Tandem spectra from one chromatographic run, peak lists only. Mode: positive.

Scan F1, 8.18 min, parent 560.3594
MZ: 309.2822 310.2872 560.3589
relative abundance: 0.03 0.01 1.00

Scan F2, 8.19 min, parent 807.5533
MZ: 807.5530
relative abundance: 1.00

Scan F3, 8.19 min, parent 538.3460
MZ: 309.2819 310.2856 538.3455
relative abundance: 0.04 0.01 1.00

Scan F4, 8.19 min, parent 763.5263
MZ: 763.5264
relative abundance: 1.00

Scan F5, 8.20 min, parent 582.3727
MZ: 128.9532 133.0913 200.9534 275.1462 309.2810 311.2988 312.3072 336.9314 516.3318 516.8322 517.3391 547.3480 579.3522 582.3735
relative abundance: 0.03 0.02 0.05 0.04 0.06 0.04 0.03 0.03 0.39 0.33 0.03 0.03 0.03 1.00

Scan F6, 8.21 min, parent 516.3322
MZ: 309.2811 310.2830 516.3314
relative abundance: 0.04 0.01 1.00

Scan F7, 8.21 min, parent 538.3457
MZ: 200.9536 309.2813 310.2881 538.3448
relative abundance: 0.01 0.03 0.01 1.00

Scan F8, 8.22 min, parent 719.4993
MZ: 719.4989
relative abundance: 1.00

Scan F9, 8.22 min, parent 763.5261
MZ: 226.9531 283.2664 763.5259
relative abundance: 0.01 0.01 1.00

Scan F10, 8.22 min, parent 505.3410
MZ: 83.0868 89.0596 95.0865 97.1019 109.1022 121.1018 133.0869 135.1173 305.1602 309.2813 310.2847 349.1849 393.2102 437.2376
relative abundance: 0.04 0.03 0.04 0.04 0.05 0.04 0.05 0.04 0.03 1.00 0.18 0.05 0.05 0.04

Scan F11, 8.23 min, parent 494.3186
MZ: 309.2820 310.2845 494.3181
relative abundance: 0.04 0.01 1.00

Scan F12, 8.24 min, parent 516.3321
MZ: 128.9539 216.9236 309.2844 311.2968 514.3140 516.3317
relative abundance: 0.01 0.01 0.02 0.01 0.01 1.00

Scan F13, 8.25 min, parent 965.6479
MZ: 310.2849 965.6483
relative abundance: 0.01 1.00

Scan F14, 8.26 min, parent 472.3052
MZ: 200.9530 309.2805 310.2793 472.3045
relative abundance: 0.07 0.08 0.02 1.00

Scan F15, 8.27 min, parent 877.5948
MZ: 877.5945
relative abundance: 1.00

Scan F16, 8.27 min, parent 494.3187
MZ: 158.9664 309.2837 455.2669 494.3174
relative abundance: 0.12 0.06 0.06 1.00

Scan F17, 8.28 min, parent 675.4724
MZ: 200.9536 216.9261 218.9183 226.9572 336.9278 643.4082 656.4475 659.6542 672.4423 672.9389 673.4436 673.9349 675.4700
relative abundance: 0.11 0.02 0.02 0.01 0.01 0.01 0.01 0.01 0.09 0.07 0.04 0.01 1.00

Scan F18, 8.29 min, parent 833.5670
MZ: 833.5678
relative abundance: 1.00

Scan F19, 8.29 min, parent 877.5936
MZ: 877.5939
relative abundance: 1.00

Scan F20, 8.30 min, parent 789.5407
MZ: 789.5413
relative abundance: 1.00

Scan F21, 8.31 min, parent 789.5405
MZ: 789.5403
relative abundance: 1.00

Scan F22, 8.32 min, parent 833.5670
MZ: 813.1802 813.5082 831.5248 832.0267 833.5666
relative abundance: 0.01 0.01 0.01 0.01 1.00

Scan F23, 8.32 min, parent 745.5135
MZ: 745.5135
relative abundance: 1.00

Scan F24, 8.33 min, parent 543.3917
MZ: 90.9753 158.9657 200.9543 287.1457 336.9289 541.4071 543.3906
relative abundance: 0.02 0.02 0.15 0.02 0.03 0.02 1.00

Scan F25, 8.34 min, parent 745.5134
MZ: 745.5138
relative abundance: 1.00

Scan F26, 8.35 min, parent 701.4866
MZ: 701.4869
relative abundance: 1.00

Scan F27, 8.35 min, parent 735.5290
MZ: 133.0855 216.9234 307.2639 308.2671 309.2817 310.2834 326.8970 732.4509 732.5051 732.9583 733.4830 735.5295
relative abundance: 0.01 0.01 0.02 0.01 0.07 0.01 0.01 0.01 0.01 0.01 0.01 1.00

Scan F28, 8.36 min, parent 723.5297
MZ: 133.0869 200.9554 226.9548 307.2625 309.2810 310.2851 657.4634 658.4620 686.4404 686.9409 720.4595 721.4562 721.9618
relative abundance: 0.06 0.04 0.03 0.04 1.00 0.17 0.41 0.16 0.08 0.03 0.03 0.15 0.15

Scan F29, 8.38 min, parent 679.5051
MZ: 89.0603 90.9778 133.0879 158.9638 200.9525 216.9257 226.9535 309.2813 310.2843 336.9265 613.4304 614.4248 642.4130 642.9050 643.4093 676.4272 676.4755 677.4274 677.9324
relative abundance: 0.05 0.06 0.06 0.05 0.40 0.07 0.12 1.00 0.30 0.11 0.15 0.07 0.09 0.04 0.03 0.08 0.08 0.23 0.16

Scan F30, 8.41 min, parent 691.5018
MZ: 90.9806 95.0863 121.1033 125.0959 133.0864 158.9653 200.9527 216.9235 226.9511 307.2653 308.2679 309.2774 362.9275 688.4229 688.9346 689.4480 689.4805 689.9461 691.4991
relative abundance: 0.04 0.06 0.03 0.03 0.07 0.04 0.04 0.13 0.17 0.41 0.10 0.06 0.03 0.18 0.11 0.16 0.15 0.07 1.00

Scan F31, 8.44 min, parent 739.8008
MZ: 133.0846 200.9547 206.8951 216.9236 226.9526 307.2675 308.2704 309.2775 310.2799 400.8257 695.4366 695.7701 696.1142 696.4448 703.6754 722.1849 724.7985 736.4660 736.5179 736.9838 737.4375 737.4841 737.9739 739.8017
relative abundance: 0.02 0.05 0.01 0.02 0.03 0.05 0.02 0.05 0.01 0.01 0.11 0.07 0.09 0.02 0.01 0.02 0.03 0.01 0.01 0.01 0.01 0.01 0.01 1.00

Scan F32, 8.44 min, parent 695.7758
MZ: 90.9757 133.0876 158.9635 216.9232 218.9198 226.9538 307.2639 308.2706 309.2837 310.2881 352.8958 362.9239 420.8930 525.2999 681.1094 692.5121 692.9301 693.4663 694.0925 695.7754
relative abundance: 0.03 0.02 0.03 0.03 0.03 0.12 0.08 0.03 0.10 0.03 0.03 0.02 0.02 0.02 0.02 0.02 0.03 0.02 0.02 1.00

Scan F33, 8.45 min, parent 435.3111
MZ: 309.2741 435.3109
relative abundance: 0.01 1.00

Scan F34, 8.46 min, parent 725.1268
MZ: 200.9532 307.2634 308.2740 393.2104 657.4558 658.4597 680.7646 681.0966 681.4354 681.7703 692.7480 710.1129 710.4702 711.1849 725.1265
relative abundance: 0.03 0.03 0.02 0.03 0.03 0.03 0.06 0.14 0.08 0.02 0.02 0.03 0.02 0.02 1.00

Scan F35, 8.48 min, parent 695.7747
MZ: 128.9518 133.0883 149.1281 200.9547 216.9238 226.9531 264.9302 307.2680 651.4179 651.7543 652.0764 652.4202 652.7593 678.4205 692.4320 693.4509 693.9467 695.7742
relative abundance: 0.01 0.01 0.01 0.01 0.06 0.08 0.01 0.03 0.03 0.03 0.02 0.02 0.02 0.01 0.03 0.01 0.01 1.00

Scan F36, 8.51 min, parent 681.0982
MZ: 158.9633 200.9523 216.9223 218.9182 226.9534 307.2646 308.2639 636.7316 637.0712 637.4139 666.7443 667.4109 677.9363 678.4235 679.4256 681.0977
relative abundance: 0.03 0.04 0.07 0.04 0.06 0.06 0.03 0.06 0.06 0.02 0.02 0.02 0.03 0.05 0.03 1.00

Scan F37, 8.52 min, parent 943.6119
MZ: 133.0863 158.9661 177.1120 200.9508 226.9502 268.9427 305.2467 307.2646 308.2652 335.3022 336.9236 351.2931 352.3000 877.5734 907.5857 940.5787 940.6237 940.9192 941.6175 942.0786 943.6123
relative abundance: 0.01 0.01 0.01 0.01 0.02 0.01 0.01 0.08 0.04 0.01 0.01 0.01 0.01 0.01 0.01 0.01 0.01 0.01 0.01 0.01 1.00

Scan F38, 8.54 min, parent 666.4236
MZ: 90.9781 190.9412 200.9525 216.9218 297.2767 307.2652 311.2978 336.9328 647.3914 662.9139 663.4308 664.4418 666.4227
relative abundance: 0.05 0.05 0.26 0.06 0.07 0.13 0.19 0.10 0.05 0.06 0.33 0.12 1.00

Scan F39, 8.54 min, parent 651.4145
MZ: 128.9531 200.9500 227.1940 307.2612 311.2982 636.7404 648.4074 649.4166 651.4121
relative abundance: 0.03 0.07 0.03 0.04 0.14 0.03 0.04 0.52 1.00

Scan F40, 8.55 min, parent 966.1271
MZ: 89.0606 90.9771 133.0869 200.9521 216.9202 226.9490 307.2668 308.2719 352.9063 420.8930 430.9247 488.8890 556.8682 899.5842 899.9866 900.0875 900.5937 901.0890 963.6269 964.6165 966.1262
relative abundance: 0.01 0.01 0.01 0.02 0.01 0.02 0.05 0.01 0.01 0.01 0.01 0.01 0.01 0.11 0.01 0.13 0.05 0.02 0.02 0.01 1.00

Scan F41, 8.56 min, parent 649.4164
MZ: 174.9562 184.8936 200.9536 307.2621 311.2966 312.3011 378.9205 493.3151 645.4679 646.4600 646.7349 647.4645 647.7198 649.4155
relative abundance: 0.01 0.01 0.01 0.01 0.02 0.01 0.01 0.01 0.01 0.05 0.01 0.02 0.01 1.00

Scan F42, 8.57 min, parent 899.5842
MZ: 133.0851 135.1181 177.1092 200.9487 216.9289 226.9529 307.2655 308.2680 352.9155 420.9021 430.9198 488.8824 613.3430 624.8508 834.0494 896.2233 896.5569 896.8799 897.2155 897.5607 899.5860
relative abundance: 0.03 0.01 0.01 0.02 0.02 0.06 0.12 0.01 0.03 0.02 0.01 0.02 0.01 0.01 0.02 0.01 0.04 0.03 0.03 0.01 1.00

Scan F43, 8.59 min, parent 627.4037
MZ: 90.9754 158.9627 200.9520 216.9286 218.9212 226.9499 311.2964 312.2908 607.4025 607.7208 623.8918 624.0344 624.4000 624.7443 625.4163 627.4039
relative abundance: 0.01 0.01 0.01 0.01 0.01 0.02 0.03 0.01 0.01 0.01 0.01 0.03 0.01 0.01 0.01 1.00

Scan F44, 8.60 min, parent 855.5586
MZ: 151.0965 158.9638 200.9530 216.9219 226.9504 263.2326 307.2667 308.2684 309.2773 310.9292 378.9164 446.8997 514.8874 582.8790 793.1555 798.5024 821.5336 835.2607 836.0050 837.8560 838.5294 852.0299 852.1960 852.5303 852.8682 853.1966 853.5471 855.5586
relative abundance: 0.01 0.01 0.01 0.01 0.02 0.01 0.04 0.01 0.01 0.02 0.03 0.01 0.01 0.01 0.01 0.01 0.01 0.01 0.01 0.01 0.01 0.01 0.04 0.03 0.02 0.02 0.02 1.00

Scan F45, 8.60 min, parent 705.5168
MZ: 158.9646 174.9527 200.9559 226.9529 242.9400 307.2603 605.3878 605.8889 636.9020 670.4278 681.4209 689.4437 701.9290 702.4404 703.4354 703.4851 703.9502 705.5139
relative abundance: 0.21 0.14 0.17 0.83 0.09 0.10 0.20 0.09 0.09 0.10 0.08 0.11 0.13 0.12 0.17 0.29 0.10 1.00

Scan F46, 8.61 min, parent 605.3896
MZ: 200.9527 218.9197 226.9502 311.2931 312.2983 336.9250 603.3865 605.3891
relative abundance: 0.05 0.01 0.01 0.01 0.01 0.01 0.01 1.00

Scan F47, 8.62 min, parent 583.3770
MZ: 311.2953 312.3012 583.3761
relative abundance: 0.02 0.01 1.00

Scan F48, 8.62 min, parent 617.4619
MZ: 128.9525 331.9535 393.9730 415.9748 455.9870 475.9948 477.9916 540.0087 558.0165 583.3759 583.8792 584.3792 584.8759 614.3829 614.8877 617.4620
relative abundance: 0.01 0.01 0.02 0.03 0.02 0.02 0.04 0.07 0.03 0.29 0.20 0.07 0.02 0.03 0.02 1.00

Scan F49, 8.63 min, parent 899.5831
MZ: 90.9758 158.9680 200.9526 226.9491 307.2623 352.9080 362.9196 420.9003 556.8754 833.5436 834.0540 852.8587 868.0357 881.5452 882.2180 896.2313 896.5595 896.9089 897.0580 897.5457 897.8947 899.5834
relative abundance: 0.04 0.03 0.07 0.19 0.04 0.07 0.07 0.06 0.03 0.07 0.06 0.05 0.03 0.03 0.05 0.06 0.11 0.12 0.03 0.06 0.04 1.00

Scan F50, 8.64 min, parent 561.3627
MZ: 311.2943 312.2994 561.3621
relative abundance: 0.03 0.01 1.00

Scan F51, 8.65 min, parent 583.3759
MZ: 200.9521 252.8794 311.2946 417.2123 583.3748
relative abundance: 0.02 0.02 0.03 0.02 1.00

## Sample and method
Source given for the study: Marine Sediment
Mass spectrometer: impact
Study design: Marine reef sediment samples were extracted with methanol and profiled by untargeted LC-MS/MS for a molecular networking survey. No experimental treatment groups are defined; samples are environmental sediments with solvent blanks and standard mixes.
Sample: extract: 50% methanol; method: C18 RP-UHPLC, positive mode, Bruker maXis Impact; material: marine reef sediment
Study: SEED Sediment Samples Dec 2018
